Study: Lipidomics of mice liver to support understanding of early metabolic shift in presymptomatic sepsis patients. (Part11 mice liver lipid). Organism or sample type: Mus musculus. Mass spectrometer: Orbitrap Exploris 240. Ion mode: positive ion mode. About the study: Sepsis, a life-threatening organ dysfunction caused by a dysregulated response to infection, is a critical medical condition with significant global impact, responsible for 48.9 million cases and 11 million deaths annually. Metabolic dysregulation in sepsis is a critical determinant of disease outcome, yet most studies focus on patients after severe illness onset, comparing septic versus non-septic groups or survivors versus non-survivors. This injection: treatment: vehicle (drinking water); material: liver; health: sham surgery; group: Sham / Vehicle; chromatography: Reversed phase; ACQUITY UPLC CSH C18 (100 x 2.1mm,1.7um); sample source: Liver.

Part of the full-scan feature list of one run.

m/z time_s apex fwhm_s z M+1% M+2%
814.574 378 1.5e5 5 - - -
726.530 379 9.2e5 6 1 49 -
890.575 379 7.6e5 6 1 52 -
840.623 379 4.7e5 5 1 55 -
410.762 379 4.6e5 7 2 43 -
726.142 379 4.5e5 8 - - -
935.513 379 3.6e5 8 - - -
889.526 379 3.3e5 7 - - -
912.196 379 3.1e5 7 1 63 70
835.536 379 2.8e5 5 - - -
1002.498 379 2.7e5 7 - - -
793.558 379 2.6e5 5 - - -
856.492 379 2.6e5 8 1 50 -
840.196 379 2.3e5 6 - - -
563.073 379 2.2e5 6 - - -
851.543 379 1.9e5 6 - - -
870.537 379 1.6e5 7 - - -
866.523 379 1.2e6 8 1 56 17
750.507 379 7.4e5 6 1 55 -
801.544 379 4.6e5 7 2 129 -
966.526 379 4.1e5 5 - - -
902.518 379 3.4e5 7 1 71 -
940.528 379 2.5e5 7 - - -
939.536 379 2.4e5 7 - - -
682.474 379 2.0e5 4 - - -
426.342 379 2.0e5 8 - - -
227.452 379 1.7e5 11 - - -
540.447 379 1.6e5 28 - - -
836.200 380 1.0e6 7 1 71 70
740.546 380 4.6e5 6 1 45 -
805.052 380 4.0e5 5 - - -
819.171 380 2.7e5 5 - - -
924.491 380 2.7e5 7 - - -
996.478 380 2.5e5 8 - - -
905.598 380 2.0e5 5 - - -
222.113 380 1.9e5 32 - - -
214.090 380 1.8e5 5 - - -
475.741 380 1.5e5 7 - - -
872.539 381 8.3e5 7 1 70 -
864.230 381 4.0e5 7 1 81 85
862.509 381 2.9e5 7 1 82 -
681.472 381 2.3e5 7 - - -
836.036 381 1.5e5 5 - - -
934.511 381 5.2e5 8 - - -
762.819 381 3.1e5 3 - - -
728.535 381 1.9e5 7 - - -
904.590 382 2.7e5 8 - - -
769.896 382 1.9e5 5 - - -
484.384 382 1.6e5 20 - - -
714.507 383 9.5e5 7 1 43 -
496.420 383 1.9e5 20 - - -
522.150 385 1.9e5 6 1 48 -
627.216 386 6.9e5 10 - - -
450.431 386 2.7e5 6 1 33 -
628.216 387 4.9e5 9 1 37 -
654.246 387 1.7e5 10 - - -
761.200 387 1.5e5 6 1 76 39
626.216 388 1.2e6 10 - - -
760.199 389 2.2e5 7 - - -
786.503 390 4.1e5 8 1 51 -
792.575 390 1.6e5 8 - - -
688.185 391 3.3e5 8 1 49 -
738.376 391 2.3e5 5 - - -
870.456 391 1.5e5 5 - - -
729.230 392 4.9e5 6 - - -
651.145 392 4.2e5 7 - - -
708.207 392 2.2e5 8 - - -
580.106 392 1.6e5 7 - - -
769.141 392 1.5e5 6 - - -
758.276 393 8.8e5 6 1 76 55
728.230 393 6.5e5 6 - - -
716.229 393 5.7e5 6 1 61 52
774.252 393 1.7e5 5 1 72 -
685.187 393 1.2e6 7 1 69 46
563.074 393 3.8e5 7 1 48 43
612.163 393 1.6e5 7 - - -
579.106 394 2.9e5 7 - - -
652.146 394 2.4e5 8 - - -
283.175 394 1.5e5 19 - - -
616.463 394 1.5e5 12 - - -
778.535 394 1.6e6 8 1 35 -
653.144 394 2.4e5 6 - - -
833.588 395 1.6e6 12 - - -
742.561 395 8.3e5 5 1 52 -
714.507 395 7.2e5 9 - - -
798.528 395 4.8e5 5 1 71 27
840.507 395 1.9e5 5 - - -
722.513 395 1.7e5 7 - - -
543.842 395 1.5e5 8 - - -
570.547 396 1.2e6 6 1 42 10
814.537 396 5.4e5 11 1 51 -
882.600 396 5.3e5 7 1 63 -
816.586 396 2.7e5 8 - - -
556.442 396 2.4e5 26 - - -
856.584 396 2.0e5 7 - - -
368.425 396 1.5e5 20 - - -
788.521 396 5.3e5 7 1 46 -
762.507 396 3.2e5 8 - - -
968.260 396 2.9e5 4 1 54 -
757.646 396 2.2e5 3 - - -
978.761 396 1.7e5 9 - - -
600.469 396 1.5e5 18 - - -
780.553 397 9.0e5 9 - - -
752.522 397 5.1e5 7 - - -
397.754 397 4.8e5 5 2 51 -
914.197 397 2.8e5 7 - - -
913.199 397 2.6e5 7 - - -
824.540 397 2.2e5 5 - - -
584.473 397 1.8e5 9 - - -
543.340 397 1.7e5 4 - - -
408.368 397 1.5e5 8 - - -
214.918 398 3.9e5 23 - - -
331.248 398 3.4e5 9 - - -
391.754 398 2.2e5 5 - - -
718.583 398 1.9e5 5 - - -
370.355 398 1.5e6 10 1 18 -
766.574 398 3.0e5 5 - - -
766.530 399 1.1e6 14 1 34 -
371.264 399 6.9e5 3 2 71 -
781.556 399 5.0e5 9 - - -
805.557 399 4.6e5 5 - - -
820.584 399 3.7e5 7 1 46 -
839.528 399 3.5e5 3 - - -
753.525 399 3.0e5 6 - - -
904.590 399 2.9e5 7 - - -
659.993 399 2.3e5 6 - - -
338.342 399 2.2e5 8 - - -
842.591 399 2.1e5 6 - - -
514.395 399 1.5e5 18 - - -
768.553 400 9.0e5 7 1 50 -
858.600 400 7.3e5 5 1 59 -
819.573 400 3.0e5 7 - - -
962.530 402 9.5e5 3 - - -
886.511 403 7.8e5 3 - - -
896.540 404 1.6e6 3 - - -
1255.833 404 1.5e6 3 - - -
929.592 404 1.1e6 4 - - -
1222.343 404 1.4e6 6 - - -
1232.836 405 1.7e6 8 - - -
928.592 406 1.7e6 8 - - -
201.639 407 1.5e6 9 - - -
227.449 408 1.7e6 8 - - -
1263.321 408 1.7e6 8 - - -
1230.332 408 1.5e6 5 2 81 -
1254.328 408 1.6e6 10 - - -
891.524 409 1.7e6 12 - - -
1269.823 409 1.4e6 6 2 88 -
830.058 409 1.1e6 5 - - -
780.554 409 9.8e5 3 - - -
1256.334 409 1.5e6 9 - - -
958.511 410 1.2e6 5 - - -
487.741 410 7.0e5 3 - - -
874.541 411 4.8e5 3 - - -
990.525 412 8.4e5 5 1 76 -
879.657 412 3.0e5 3 - - -
888.515 413 4.0e5 3 - - -
852.250 413 4.0e5 21 - - -
512.416 413 1.9e5 3 - - -
820.587 414 3.1e5 5 - - -
440.358 414 2.0e5 5 - - -
907.510 415 2.0e5 11 - - -
758.561 416 2.3e5 10 - - -
760.629 417 4.2e5 7 - - -
781.557 417 2.9e5 5 - - -
484.384 417 2.4e5 18 - - -
222.112 417 2.3e5 18 - - -
841.559 417 4.5e5 7 1 54 -
912.524 417 4.1e5 9 - - -
438.379 417 2.7e5 20 - - -
354.285 417 2.1e5 11 - - -
396.332 417 1.7e5 14 - - -
616.462 417 1.6e5 9 - - -
501.250 417 1.5e5 4 - - -
794.568 418 4.9e5 9 1 70 -
839.051 418 3.4e5 9 - - -
1046.495 418 2.7e5 9 - - -
906.509 418 2.2e5 11 - - -
1066.523 418 2.0e5 3 - - -
556.442 418 1.9e5 16 - - -
368.425 418 1.6e5 5 - - -
922.556 419 9.0e5 9 1 57 19
833.671 419 7.1e5 6 - - -
300.145 419 4.6e5 20 - - -
914.530 419 2.6e5 10 - - -
855.624 419 2.4e5 7 - - -
350.254 419 2.2e5 18 - - -
208.400 419 2.1e5 8 - - -
848.519 419 1.8e5 4 - - -
864.531 419 1.8e5 6 - - -
361.366 419 1.5e5 18 - - -
858.527 419 8.7e5 8 - - -
988.547 419 6.2e5 9 - - -
435.770 419 5.7e5 8 2 61 -
1016.541 419 4.7e5 8 1 57 -
790.539 419 3.7e5 5 - - -
843.572 419 3.2e5 7 2 118 -
1294.357 419 3.1e5 4 - - -
1052.513 419 2.7e5 8 - - -
952.535 419 2.4e5 9 - - -
855.516 419 2.2e5 6 - - -
1280.844 419 1.9e5 6 2 164 -
388.254 419 1.7e5 16 - - -
916.537 420 9.9e5 9 1 63 22
855.069 420 5.5e5 6 - - -
890.638 420 5.1e5 9 1 74 -
851.559 420 4.9e5 6 2 102 -
208.150 420 3.7e5 7 - - -
737.641 420 2.7e5 5 - - -
208.143 420 2.1e5 9 - - -
228.105 420 2.0e5 17 - - -
759.232 420 1.5e5 8 - - -
344.228 420 1.5e5 11 - - -
984.526 421 6.4e5 9 1 37 -
371.240 421 4.4e5 14 - - -
939.544 421 4.1e5 7 1 64 -
865.031 421 3.5e5 3 - - -
765.526 421 3.3e5 6 - - -
853.537 421 3.3e5 3 2 86 -
804.551 421 2.9e5 10 - - -
920.556 421 2.8e5 8 - - -
991.547 421 2.5e5 7 - - -
745.552 421 2.3e5 5 - - -
885.552 421 2.1e5 3 2 92 -
500.748 421 2.0e5 8 - - -
540.447 421 1.9e5 12 - - -
687.220 421 1.8e5 5 - - -
688.219 421 1.6e5 4 - - -
859.529 421 5.3e5 8 - - -
792.592 421 5.3e5 7 1 44 -
874.491 421 4.4e5 9 1 78 -
989.550 421 4.1e5 9 - - -
752.522 421 2.8e5 9 1 60 -
283.175 421 2.5e5 3 - - -
905.669 421 2.2e5 7 - - -
774.736 421 1.8e5 4 - - -
600.468 421 1.7e5 12 - - -
714.507 422 4.2e5 7 - - -
896.473 422 2.4e5 8 - - -
974.514 422 2.2e5 5 - - -
859.604 423 2.7e5 9 - - -
214.918 423 2.5e5 18 - - -
702.214 423 1.9e5 3 - - -
759.567 423 1.7e5 5 - - -
892.539 423 2.0e5 11 - - -
715.509 424 1.5e5 4 - - -
350.892 426 2.2e5 9 - - -
662.232 426 1.9e5 5 - - -
282.905 429 2.8e5 13 - - -
288.922 429 2.6e5 14 - - -
791.583 429 1.8e5 4 - - -
800.322 429 4.0e5 6 1 79 59
667.176 430 3.4e5 6 1 64 -
785.286 430 1.6e5 5 - - -
760.198 431 4.6e5 5 - - -
762.200 431 2.4e5 3 - - -
754.536 431 8.5e5 5 - - -
931.530 431 4.9e5 3 - - -
510.488 431 3.1e5 3 - - -
492.477 431 2.6e5 3 - - -
844.527 431 1.8e5 3 - - -
227.452 435 9.1e5 4 - - -
388.394 436 1.2e6 43 - - -
227.449 436 1.5e6 7 - - -
866.524 438 1.6e6 12 - - -
410.762 438 1.6e6 8 - - -
796.583 440 1.1e6 4 - - -
805.052 441 1.4e6 5 - - -
867.525 443 7.7e5 5 - - -
966.529 443 6.1e5 3 - - -
862.509 443 5.0e5 5 - - -
870.458 443 4.8e5 3 - - -
817.558 444 7.7e5 7 - - -
938.532 444 6.9e5 5 1 55 -
866.630 444 5.9e5 5 - - -
704.522 444 3.8e5 4 - - -
1231.841 444 3.6e5 4 - - -
570.458 445 2.2e5 3 - - -
680.480 446 2.9e5 3 - - -
304.300 446 2.8e5 5 - - -
864.515 446 2.0e5 3 - - -
992.543 446 2.9e5 3 - - -
222.112 446 1.9e5 4 - - -
371.240 447 5.0e5 6 - - -
964.547 447 4.4e5 3 1 57 -
898.553 448 7.3e5 7 - - -
423.770 448 4.2e5 4 - - -
915.541 448 3.3e5 5 - - -
586.439 448 2.3e5 4 - - -
236.167 448 2.2e5 3 - - -
224.128 448 1.0e6 11 - - -
831.068 448 5.3e5 4 - - -
874.489 448 3.9e5 3 - - -
850.252 448 3.9e5 5 - - -
842.567 448 3.8e5 3 - - -
880.261 449 1.3e6 4 - - -
908.293 449 1.0e6 5 - - -
909.294 449 1.0e6 4 1 48 -
536.504 449 7.4e5 3 - - -
817.193 449 6.6e5 3 - - -
893.541 449 6.1e5 4 - - -
894.277 449 5.7e5 3 - - -
895.276 449 5.3e5 3 - - -
705.591 450 1.5e6 5 - - -
882.260 450 9.4e5 5 - - -
818.264 450 7.1e5 5 - - -
767.562 450 1.2e6 5 - - -
780.516 451 6.0e5 3 - - -
1173.846 452 1.6e6 4 - - -
227.450 454 1.5e6 11 - - -
761.532 454 1.4e6 7 - - -
831.656 457 1.3e6 5 - - -
1190.320 459 1.6e6 7 2 153 -
1172.833 461 8.6e5 3 - - -
805.266 461 5.3e5 4 - - -
865.531 461 8.4e5 7 1 53 -
942.528 461 8.2e5 8 1 78 -
846.538 461 6.1e5 3 - - -
227.447 461 3.7e5 3 - - -
804.554 462 1.1e6 14 - - -
915.537 462 9.3e5 4 - - -
992.505 462 5.4e5 5 - - -
1195.337 462 5.2e5 5 2 146 -
838.511 463 8.8e5 4 - - -
484.385 464 2.5e5 5 - - -
793.555 465 6.6e5 7 - - -
732.554 465 4.4e5 14 - - -
430.381 467 3.9e5 5 - - -
236.168 467 2.1e5 6 - - -
794.061 467 8.9e5 10 - - -
788.545 467 5.4e5 8 - - -
858.543 467 4.4e5 12 - - -
830.567 468 9.4e5 15 1 53 -
704.230 468 9.2e5 5 - - -
843.571 468 7.2e5 10 - - -
936.525 468 3.5e5 11 - - -
816.592 468 8.2e5 7 - - -
717.589 468 5.6e5 8 - - -
874.557 469 9.5e5 12 1 63 -
796.079 469 7.9e5 7 - - -
411.770 469 5.7e5 9 - - -
892.543 469 5.6e5 12 - - -
759.999 469 4.7e5 7 - - -
837.610 469 4.6e5 9 - - -
791.054 469 4.4e5 7 - - -
1208.844 469 4.0e5 7 - - -
859.545 469 3.7e5 4 - - -
1222.352 469 2.6e5 7 - - -
842.568 470 1.4e6 9 - - -
816.551 470 1.4e6 8 1 57 20
807.067 470 1.0e6 8 - - -
782.030 470 9.6e5 6 - - -
803.556 470 5.5e5 7 2 100 -
825.546 470 5.2e5 11 - - -
729.266 470 4.6e5 5 - - -
742.572 470 4.5e5 7 - - -
1184.803 470 4.4e5 6 - - -
821.549 470 2.8e5 7 - - -
304.300 470 2.5e5 8 - - -
868.538 470 1.2e6 12 1 53 -
856.583 470 7.6e5 6 1 52 -
599.505 470 6.7e5 5 - - -
864.525 470 5.9e5 12 - - -
968.541 470 5.3e5 13 - - -
852.235 470 5.0e5 6 - - -
793.018 470 5.0e5 6 - - -
1173.819 470 4.3e5 6 - - -
844.574 470 4.1e5 5 - - -
778.472 471 1.3e6 9 1 43 -
813.610 471 1.3e6 7 1 53 -
823.593 471 8.3e5 8 - - -
795.572 471 8.1e5 8 - - -
824.471 471 8.1e5 10 - - -
940.544 471 7.9e5 12 - - -
891.545 471 7.4e5 10 - - -
853.229 471 4.8e5 7 - - -
872.553 471 4.6e5 8 - - -
1151.286 471 3.5e5 5 2 99 -
857.672 472 4.5e5 7 - - -
904.537 472 4.5e5 10 - - -
847.457 472 4.1e5 5 - - -
389.397 472 4.0e5 20 - - -
787.547 472 3.9e5 8 - - -
526.432 472 2.8e5 107 - - -
842.637 472 5.1e5 13 1 64 -
794.567 473 5.9e5 12 - - -
825.481 473 3.5e5 7 - - -
440.359 474 2.3e5 16 - - -
238.099 474 2.2e5 3 - - -
846.458 475 7.7e5 10 - - -
847.603 475 3.2e5 14 - - -
274.274 475 2.5e5 14 - - -
387.215 475 1.8e5 8 - - -
452.395 476 1.6e5 5 - - -
908.428 476 1.5e5 3 - - -
361.366 476 1.7e5 5 - - -
227.175 476 1.5e5 7 - - -
350.254 477 1.5e5 5 - - -
846.599 478 5.0e5 16 - - -
222.113 478 2.3e5 18 - - -
426.343 478 1.4e5 5 - - -
